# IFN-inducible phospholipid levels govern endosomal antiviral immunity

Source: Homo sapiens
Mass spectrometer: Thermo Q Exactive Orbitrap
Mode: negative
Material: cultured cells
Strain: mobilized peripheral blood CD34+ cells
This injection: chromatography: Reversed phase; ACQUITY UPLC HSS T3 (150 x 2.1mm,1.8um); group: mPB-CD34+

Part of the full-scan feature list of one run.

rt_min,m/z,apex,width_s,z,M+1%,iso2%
2.22,205.1601,4.7e3,4,-,-,-
2.22,165.0779,4.5e3,6,-,-,-
2.23,211.8505,6.1e3,78,-,-,-
2.23,269.1770,4.7e3,58,-,-,-
2.23,264.9531,3.9e3,14,-,-,-
2.23,325.3126,3.9e3,13,-,-,-
2.25,215.1657,1.2e4,6,-,-,-
2.25,155.0709,1.0e4,183,-,-,-
2.25,210.1252,7.8e3,35,-,-,-
2.25,241.0730,4.2e3,12,-,-,-
2.26,166.0402,1.1e4,5,-,-,-
2.26,225.0626,1.0e4,4,-,-,-
2.26,150.0086,5.9e3,7,-,-,-
2.26,161.0829,3.9e3,18,-,-,-
2.26,151.0059,3.9e3,4,-,-,-
2.26,371.9499,3.8e3,10,-,-,-
2.27,151.0396,1.4e4,9,-,-,-
2.27,243.1256,6.9e3,101,-,-,-
2.27,255.2474,5.7e3,11,-,-,-
2.27,287.1524,4.5e3,6,-,-,-
2.27,260.1415,4.4e3,5,-,-,-
2.27,238.1569,4.0e3,5,-,-,-
2.27,219.8791,3.8e3,5,-,-,-
2.28,223.0289,2.0e4,4,-,-,-
2.28,237.9718,5.4e3,5,-,-,-
2.28,193.0871,3.8e3,15,-,-,-
2.29,214.8469,5.7e3,70,-,-,-
2.29,378.9509,4.4e3,6,-,-,-
2.29,228.1611,4.3e3,5,-,-,-
2.30,256.1212,4.6e3,17,-,-,-
2.31,191.9839,2.1e4,154,-,-,-
2.31,246.9819,1.8e4,4,-,-,-
2.31,172.0625,4.0e3,9,-,-,-
2.31,295.2656,3.9e3,4,-,-,-
2.32,211.0980,4.7e3,10,-,-,-
2.32,229.1815,3.8e3,20,-,-,-
2.32,164.0714,3.8e3,14,-,-,-
2.33,190.9860,6.4e3,14,-,-,-
2.33,437.8541,3.9e3,17,-,-,-
2.34,174.9923,2.1e4,124,-,-,-
2.34,155.0457,4.1e3,14,-,-,-
2.34,230.1053,4.1e3,2,-,-,-
2.34,338.8370,4.0e3,4,-,-,-
2.34,266.1522,4.0e3,17,-,-,-
2.34,258.1369,3.9e3,6,-,-,-
2.35,289.1683,5.1e3,56,-,-,-
2.36,231.1257,8.0e3,89,-,-,-
2.36,249.1366,5.4e3,58,-,-,-
2.37,153.1029,3.1e4,6,1,12,-
2.37,231.1355,5.7e3,73,-,-,-
2.37,159.8845,4.2e3,19,-,-,-
2.37,398.9835,4.2e3,8,-,-,-
2.37,196.9024,4.1e3,11,-,-,-
2.37,158.8857,3.8e3,21,-,-,-
2.38,219.1256,7.2e3,36,-,-,-
2.38,165.0190,6.0e3,34,-,-,-
2.38,160.0513,5.5e3,55,-,-,-
2.38,237.9720,4.8e3,5,-,-,-
2.38,1281.0017,4.2e3,12,-,-,-
2.38,197.0933,1.6e4,115,-,-,-
2.38,202.0261,1.4e4,116,-,-,-
2.38,188.0829,1.0e4,98,-,-,-
2.38,151.0702,4.2e3,42,-,-,-
2.38,218.0939,4.1e3,14,-,-,-
2.38,239.1409,4.0e3,14,-,-,-
2.38,232.1098,4.0e3,6,-,-,-
2.39,197.1297,9.6e3,33,-,-,-
2.39,154.0981,8.3e3,100,-,-,-
2.39,185.0931,5.6e3,69,-,-,-
2.39,295.2654,5.5e3,5,-,-,-
2.39,237.1365,3.8e3,13,-,-,-
2.41,377.9159,8.7e3,92,-,-,-
2.41,268.1930,4.8e3,75,-,-,-
2.41,288.9488,3.8e3,8,-,-,-
2.42,168.9204,4.4e3,44,-,-,-
2.42,255.1612,4.2e3,41,-,-,-
2.43,237.9752,8.5e3,31,-,-,-
2.43,196.9021,4.5e3,10,-,-,-
2.43,248.5825,4.4e3,5,-,-,-
2.43,214.1533,4.3e3,30,-,-,-
2.43,228.1611,4.1e3,9,-,-,-
2.43,207.1254,3.9e3,12,-,-,-
2.44,181.0981,1.5e4,122,-,-,-
2.44,236.1412,1.3e4,110,-,-,-
2.44,159.0673,1.3e4,88,-,-,-
2.44,191.0939,1.1e4,65,-,-,-
2.44,234.1255,7.7e3,46,-,-,-
2.44,177.0780,7.0e3,31,-,-,-
2.44,179.1018,6.6e3,73,-,-,-
2.44,262.1571,6.5e3,87,-,-,-
2.44,221.1049,6.1e3,69,-,-,-
2.44,180.1141,5.6e3,98,-,-,-
2.44,244.1210,5.5e3,27,-,-,-
2.44,250.1458,4.4e3,28,-,-,-
2.44,226.1203,4.0e3,11,-,-,-
2.44,207.0890,4.0e3,6,-,-,-
2.45,163.0873,1.6e4,120,-,-,-
2.45,255.2461,5.0e3,11,-,-,-
2.45,385.9659,5.0e3,28,-,-,-
2.45,180.1029,4.8e3,61,-,-,-
2.45,251.2025,4.0e3,12,-,-,-
2.46,223.1093,5.0e3,16,-,-,-
2.46,201.9410,4.3e3,26,-,-,-
2.46,241.0730,4.1e3,7,-,-,-
2.46,212.1296,4.1e3,8,-,-,-
2.48,276.9420,1.1e4,89,-,-,-
2.48,392.9668,5.4e3,21,-,-,-
2.48,153.0553,5.1e3,166,-,-,-
2.48,175.0875,4.4e3,45,-,-,-
2.48,1365.9771,4.4e3,8,-,-,-
2.48,206.9806,3.9e3,7,-,-,-
2.48,458.9214,3.9e3,10,-,-,-
2.49,256.2008,4.2e3,8,-,-,-
2.49,194.9378,4.0e3,22,-,-,-
2.50,393.9644,5.4e3,42,-,-,-
2.50,239.8721,4.9e3,47,-,-,-
2.50,195.0776,4.2e3,4,-,-,-
2.51,190.8884,6.4e3,27,-,-,-
2.51,239.1296,4.8e3,28,-,-,-
2.51,284.1628,4.5e3,15,-,-,-
2.52,155.0458,4.1e3,6,-,-,-
2.52,362.9024,4.1e3,12,-,-,-
2.52,354.8527,3.8e3,10,-,-,-
2.54,358.9453,6.1e3,59,-,-,-
2.54,308.1630,4.5e3,17,-,-,-
2.54,378.9509,4.0e3,18,-,-,-
2.55,163.0397,5.1e3,14,-,-,-
2.55,239.1408,5.0e3,18,-,-,-
2.55,249.1504,4.9e3,8,-,-,-
2.55,236.8881,4.2e3,20,-,-,-
2.56,150.0014,2.5e4,5,-,-,-
2.56,160.9762,5.6e3,5,-,-,-
2.56,228.1248,5.1e3,11,-,-,-
2.57,203.0235,2.4e4,197,-,-,-
2.57,379.9488,6.4e3,89,-,-,-
2.57,200.1375,4.3e3,9,-,-,-
2.57,283.2121,3.9e3,6,-,-,-
2.57,371.9500,3.8e3,7,-,-,-
2.58,237.1867,5.0e3,8,-,-,-
2.59,248.5825,4.7e3,7,-,-,-
2.59,293.2500,4.7e3,37,-,-,-
2.59,268.2373,3.8e3,3,-,-,-
2.61,209.1298,1.2e4,104,-,-,-
2.61,280.2375,4.2e3,13,-,-,-
2.63,271.1927,1.0e4,6,-,-,-
2.63,255.2474,5.7e3,20,-,-,-
2.63,459.9195,5.0e3,53,-,-,-
2.63,281.8969,4.5e3,12,-,-,-
2.63,201.0781,4.5e3,34,-,-,-
2.63,178.9475,5.4e3,78,-,-,-
2.63,193.0871,4.4e3,19,-,-,-
2.63,241.0729,4.1e3,6,-,-,-
2.63,238.1570,3.9e3,15,-,-,-
2.64,220.9964,1.2e4,120,-,-,-
2.64,186.0783,4.8e3,41,-,-,-
2.64,253.1455,4.3e3,12,-,-,-
2.64,211.0632,4.2e3,4,-,-,-
2.64,305.0244,4.1e3,17,-,-,-
2.64,299.2604,4.0e3,15,-,-,-
2.65,152.0461,5.3e3,78,-,-,-
2.65,206.9805,4.1e3,5,-,-,-
2.67,223.0288,4.0e4,4,-,-,-
2.67,206.0938,1.1e4,71,-,-,-
2.67,194.0936,1.1e4,92,-,-,-
2.67,202.0988,1.0e4,100,-,-,-
2.67,170.1184,7.1e3,49,-,-,-
2.67,224.0284,7.0e3,3,-,-,-
2.67,168.0776,6.4e3,98,-,-,-
2.67,243.1358,5.8e3,7,-,-,-
2.67,241.0396,5.7e3,5,-,-,-
2.67,202.9399,5.3e3,103,-,-,-
2.67,370.9244,5.1e3,77,-,-,-
2.67,325.3127,4.4e3,11,-,-,-
2.67,158.0720,4.2e3,30,-,-,-
2.67,255.2228,4.2e3,6,-,-,-
2.67,339.3283,3.9e3,13,-,-,-
2.67,184.0618,3.8e3,7,-,-,-
2.68,287.0826,2.6e4,4,-,-,-
2.68,176.0828,1.9e4,128,-,-,-
2.68,183.1138,1.9e4,111,-,-,-
2.68,262.0631,1.3e4,4,-,-,-
2.68,401.0743,9.5e3,5,-,-,-
2.68,240.9693,9.2e3,76,-,-,-
2.68,387.0587,6.9e3,4,-,-,-
2.68,168.1027,6.9e3,132,-,-,-
2.68,259.0495,6.5e3,4,-,-,-
2.68,255.2200,6.2e3,211,-,-,-
2.68,188.8660,6.2e3,38,-,-,-
2.68,153.0917,6.0e3,104,-,-,-
2.68,175.9622,5.1e3,30,-,-,-
2.68,198.0886,4.5e3,4,-,-,-
2.68,264.9533,4.5e3,7,-,-,-
2.68,285.2083,4.4e3,14,-,-,-
2.68,197.0823,3.8e3,14,-,-,-
2.69,321.0657,3.4e4,5,-,-,-
2.69,306.0530,3.2e4,4,-,-,-
2.69,211.0953,2.7e4,4,-,-,-
2.69,305.0554,2.1e4,4,-,-,-
2.69,285.1206,1.6e4,5,-,-,-
2.69,243.0337,1.2e4,4,-,-,-
2.69,212.1044,1.2e4,24,-,-,-
2.69,403.1651,1.1e4,3,-,-,-
2.69,271.1049,8.6e3,4,-,-,-
2.69,183.0774,8.5e3,125,-,-,-
2.69,173.0823,8.4e3,52,-,-,-
2.69,211.1455,7.7e3,31,-,-,-
2.69,165.1030,7.6e3,120,-,-,-
2.69,307.0507,7.1e3,4,-,-,-
2.69,402.0722,6.4e3,6,-,-,-
2.69,388.0567,5.9e3,4,-,-,-
2.69,275.1525,5.5e3,98,-,-,-
2.69,228.1248,5.1e3,16,-,-,-
2.69,171.0773,5.0e3,65,-,-,-
2.69,287.1523,4.2e3,6,-,-,-
2.69,223.1094,4.0e3,5,-,-,-
2.70,153.1029,3.4e4,18,1,13,-
2.70,218.0068,3.0e4,156,1,26,-
2.70,238.9696,2.6e4,154,-,-,-
2.70,166.0983,1.4e4,112,-,-,-
2.70,204.1145,1.2e4,99,-,-,-
2.70,195.1140,9.8e3,91,-,-,-
2.70,163.0622,9.7e3,9,-,-,-
2.70,216.1246,8.3e3,30,-,-,-
2.70,193.1096,8.0e3,41,-,-,-
2.70,250.1569,7.3e3,28,-,-,-
2.70,204.9406,6.9e3,21,-,-,-
2.70,270.1472,5.6e3,72,-,-,-
2.70,209.0935,5.5e3,100,-,-,-
2.70,283.1676,5.0e3,75,-,-,-
2.70,207.1255,4.6e3,3,-,-,-
2.70,165.0860,4.5e3,5,-,-,-
2.70,282.1473,4.5e3,11,-,-,-
2.70,187.8888,4.4e3,43,-,-,-
2.70,186.1135,4.1e3,8,-,-,-
2.70,165.0779,4.0e3,6,-,-,-
2.70,187.0623,4.0e3,7,-,-,-
2.71,154.0869,1.2e4,116,-,-,-
2.71,250.1206,7.8e3,68,-,-,-
2.71,161.0717,5.9e3,71,-,-,-
2.71,224.1046,5.3e3,12,-,-,-
2.71,237.1364,4.5e3,13,-,-,-
2.71,264.1364,4.3e3,7,-,-,-
2.71,199.1090,4.3e3,67,-,-,-
2.71,218.0939,4.1e3,13,-,-,-
2.71,250.8673,3.9e3,10,-,-,-
2.72,399.9814,5.7e3,50,-,-,-
2.72,191.0827,5.7e3,40,-,-,-
2.72,1380.9963,5.3e3,10,-,-,-
2.73,158.8928,1.6e4,90,-,-,-
2.73,211.9295,7.4e3,57,-,-,-
2.73,198.0781,5.2e3,11,-,-,-
2.73,198.1137,5.0e3,113,-,-,-
2.73,233.1050,5.0e3,81,-,-,-
2.73,211.0634,4.9e3,39,-,-,-
2.73,205.1600,4.1e3,25,-,-,-
2.74,262.9261,6.2e3,47,-,-,-
2.74,160.9757,6.0e3,8,-,-,-
2.74,218.9589,4.0e3,34,-,-,-
2.75,150.0556,5.8e3,150,-,-,-
2.75,237.9793,5.8e3,9,-,-,-
2.75,611.1474,5.6e3,17,-,-,-
2.75,364.9621,4.2e3,10,-,-,-
2.76,1265.9840,5.2e3,18,-,-,-
2.76,183.0667,4.2e3,32,-,-,-
2.76,209.1551,4.2e3,7,-,-,-
2.76,168.1140,6.0e3,108,-,-,-
2.78,308.1630,4.8e3,11,-,-,-
2.78,178.0873,4.0e3,11,-,-,-
2.79,205.1097,1.5e4,108,-,-,-
2.79,203.0940,1.1e4,106,-,-,-
2.79,255.2474,6.0e3,7,-,-,-
2.79,199.8512,3.9e3,6,-,-,-
2.80,221.1300,6.8e3,36,-,-,-
2.80,244.1210,5.0e3,13,-,-,-
2.80,232.1098,4.3e3,9,-,-,-
2.80,205.0985,4.1e3,10,-,-,-
2.80,228.1611,4.1e3,14,-,-,-
2.80,212.1296,3.8e3,9,-,-,-
2.80,177.9639,3.7e3,30,-,-,-
2.81,434.1872,7.8e3,3,-,-,-
2.81,161.0829,5.1e3,32,-,-,-
2.81,198.0781,3.9e3,8,-,-,-
2.81,255.1361,1.2e4,89,-,-,-
2.81,157.0515,1.1e4,60,-,-,-
2.81,203.9049,6.5e3,22,-,-,-
2.81,369.9265,6.5e3,36,-,-,-
2.81,178.0621,6.4e3,33,-,-,-
2.81,341.8954,4.9e3,11,-,-,-
2.81,264.1365,4.5e3,8,-,-,-
2.81,257.9256,4.3e3,7,-,-,-
2.81,160.0877,3.9e3,6,-,-,-
2.81,218.0939,3.9e3,10,-,-,-
2.82,166.0870,1.3e4,91,-,-,-
2.82,229.1100,9.5e3,118,-,-,-
2.82,192.1030,5.0e3,85,-,-,-
2.82,385.9658,4.9e3,14,-,-,-
2.84,221.1049,4.7e3,27,-,-,-
2.84,200.9039,4.5e3,20,-,-,-
2.84,218.9995,3.7e3,19,-,-,-
2.85,175.0623,7.2e3,38,-,-,-
2.85,188.0105,6.0e3,81,-,-,-
2.85,369.1606,3.8e3,15,-,-,-
2.86,209.1186,6.4e3,62,-,-,-
2.86,364.9351,4.3e3,9,-,-,-
2.86,174.9468,4.1e3,3,-,-,-
2.86,221.0824,3.8e3,29,-,-,-
2.86,268.2374,3.8e3,5,-,-,-
2.87,226.1203,3.9e3,11,-,-,-
2.87,186.1135,3.8e3,15,-,-,-
2.87,393.9644,5.1e3,33,-,-,-
2.87,195.0776,4.7e3,24,-,-,-
2.88,237.9753,6.1e3,13,-,-,-
2.88,346.0572,4.3e3,7,-,-,-
2.88,239.1408,4.3e3,4,-,-,-
2.88,317.8915,4.1e3,3,-,-,-
2.90,270.9760,4.3e3,11,-,-,-
2.90,216.1146,4.0e3,5,-,-,-
2.90,237.9719,4.9e3,3,-,-,-
2.91,199.8928,4.3e3,13,-,-,-
2.91,207.1254,4.1e3,14,-,-,-
2.92,378.9510,5.2e3,72,-,-,-
2.93,155.1073,1.2e4,12,-,-,-
2.93,205.9630,4.0e3,18,-,-,-
2.93,175.0287,3.8e3,15,-,-,-
2.94,175.9523,4.3e3,70,-,-,-
2.94,311.1367,4.0e3,17,-,-,-
2.94,196.0981,3.7e3,6,-,-,-
2.95,341.8952,5.0e3,17,-,-,-
2.95,156.0563,4.0e3,8,-,-,-
2.97,256.1213,3.9e3,10,-,-,-
2.98,317.8915,4.1e3,4,-,-,-
2.99,244.1211,4.0e3,8,-,-,-
3.00,153.1029,3.0e4,6,-,-,-
3.00,255.2475,6.4e3,10,-,-,-
3.00,164.0714,4.8e3,50,-,-,-
3.00,201.9410,4.4e3,5,-,-,-
3.00,295.2654,4.4e3,30,-,-,-
3.01,237.9718,5.3e3,9,-,-,-
3.01,270.1472,4.8e3,28,-,-,-
3.01,198.0782,4.7e3,19,-,-,-
3.01,218.0939,3.9e3,7,-,-,-
3.01,264.1363,3.8e3,8,-,-,-
3.01,344.9805,9.3e3,2,-,-,-
3.01,280.9842,4.7e3,2,-,-,-
3.01,237.1867,4.3e3,12,-,-,-
3.01,242.1844,4.2e3,10,-,-,-
3.02,200.1375,4.4e3,23,-,-,-
3.02,265.2184,4.2e3,13,-,-,-
3.02,256.2007,4.0e3,17,-,-,-
3.03,270.2087,1.2e4,4,-,-,-
3.03,1265.9851,5.1e3,11,-,-,-
3.03,249.1365,4.8e3,13,-,-,-
3.03,299.2604,3.9e3,16,-,-,-
3.03,362.9026,3.8e3,8,-,-,-
3.04,298.2481,5.0e3,47,-,-,-
3.04,261.1365,4.3e3,17,-,-,-
3.06,268.9432,4.5e3,22,-,-,-
3.06,239.8720,4.2e3,28,-,-,-
3.07,181.9471,4.8e3,11,-,-,-
3.07,184.8897,4.7e3,58,-,-,-
3.07,153.0302,3.7e3,3,-,-,-
3.08,1281.0022,4.1e3,15,-,-,-
3.08,214.8469,4.1e3,19,-,-,-
3.08,175.0875,3.9e3,8,-,-,-
3.08,205.1601,3.9e3,22,-,-,-
3.09,229.1816,9.8e3,5,-,-,-
3.09,247.1209,3.9e3,2,-,-,-
3.10,153.1029,3.0e4,14,-,-,-
3.10,364.9352,5.2e3,7,-,-,-
3.10,355.9110,5.0e3,72,-,-,-
3.10,222.0890,4.5e3,15,-,-,-
3.10,353.0008,4.0e3,9,-,-,-
3.10,266.1522,3.8e3,7,-,-,-
3.10,1380.9947,3.8e3,6,-,-,-
3.11,217.0398,2.1e4,275,-,-,-
3.11,207.1254,5.0e3,7,-,-,-
3.11,268.2375,4.1e3,19,-,-,-
3.11,214.8518,3.8e3,10,-,-,-
3.12,237.1867,4.1e3,55,-,-,-
3.13,424.9720,1.8e4,3,-,-,-
3.13,462.8970,8.3e3,3,-,-,-
3.14,230.9869,1.0e4,3,-,-,-
3.14,459.9195,4.6e3,9,-,-,-
3.15,255.2457,5.5e3,17,-,-,-
3.16,356.9088,6.2e3,25,-,-,-
3.16,342.8934,6.2e3,31,-,-,-
3.16,251.2026,4.7e3,18,-,-,-
3.16,369.9267,4.2e3,7,-,-,-
3.16,188.8660,4.0e3,6,-,-,-
3.16,197.0823,3.7e3,13,-,-,-
3.17,304.9599,4.2e3,6,-,-,-
3.17,315.8951,3.8e3,19,-,-,-
3.18,221.1552,6.2e3,16,-,-,-
3.18,330.9813,4.2e3,2,-,-,-
3.19,293.1772,2.1e4,3,-,-,-
3.19,236.1054,1.1e4,5,-,-,-
3.19,1365.9790,5.4e3,9,-,-,-
3.19,224.9537,4.5e3,15,-,-,-
3.19,265.2184,4.0e3,20,-,-,-
3.19,216.8800,3.8e3,4,-,-,-
